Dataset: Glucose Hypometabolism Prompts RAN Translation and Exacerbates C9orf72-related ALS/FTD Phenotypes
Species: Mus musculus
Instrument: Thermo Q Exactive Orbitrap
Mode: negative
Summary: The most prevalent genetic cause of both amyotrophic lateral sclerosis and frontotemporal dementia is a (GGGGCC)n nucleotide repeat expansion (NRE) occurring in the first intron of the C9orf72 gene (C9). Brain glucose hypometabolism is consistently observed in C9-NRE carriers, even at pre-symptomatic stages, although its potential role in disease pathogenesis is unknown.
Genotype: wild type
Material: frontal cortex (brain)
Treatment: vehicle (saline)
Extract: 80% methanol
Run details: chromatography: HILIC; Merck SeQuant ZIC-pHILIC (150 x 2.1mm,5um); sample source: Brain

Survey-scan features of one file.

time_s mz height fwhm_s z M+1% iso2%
563 784.149 5.4e4 12 1 35 -
563 338.004 5.4e4 7 - - -
563 366.989 4.5e4 7 - - -
563 410.098 4.4e4 7 - - -
563 139.007 4.3e4 16 - - -
563 344.038 4.1e4 9 - - -
563 316.739 3.7e4 14 - - -
563 128.010 3.3e4 12 - - -
563 364.052 2.3e4 39 - - -
563 170.082 2.3e4 86 - - -
563 203.023 2.2e4 19 - - -
563 237.950 2.1e4 21 - - -
563 361.054 1.9e4 5 - - -
563 128.073 1.8e4 9 - - -
565 302.073 1.4e5 7 - - -
565 421.028 9.2e4 10 - - -
565 221.066 8.7e4 31 - - -
565 320.062 6.7e4 12 - - -
565 210.034 3.5e4 11 - - -
565 356.065 3.4e4 7 - - -
565 256.020 3.3e4 19 - - -
565 226.801 2.8e4 21 - - -
565 338.099 2.6e4 6 - - -
565 400.099 2.6e4 6 - - -
565 229.071 2.2e4 16 - - -
566 120.038 2.6e5 203 - - -
566 179.056 2.3e5 32 1 8 -
566 175.072 1.3e5 12 - - -
566 573.219 9.9e4 10 - - -
566 145.062 9.6e4 24 - - -
566 125.900 6.2e4 19 - - -
566 469.168 5.0e4 9 - - -
566 232.094 4.9e4 10 - - -
566 223.039 4.6e4 41 - - -
566 270.046 4.3e4 7 - - -
566 203.104 4.2e4 6 - - -
566 119.039 3.9e4 33 - - -
566 224.803 3.9e4 7 - - -
566 338.055 2.6e4 5 - - -
566 420.032 2.5e4 6 - - -
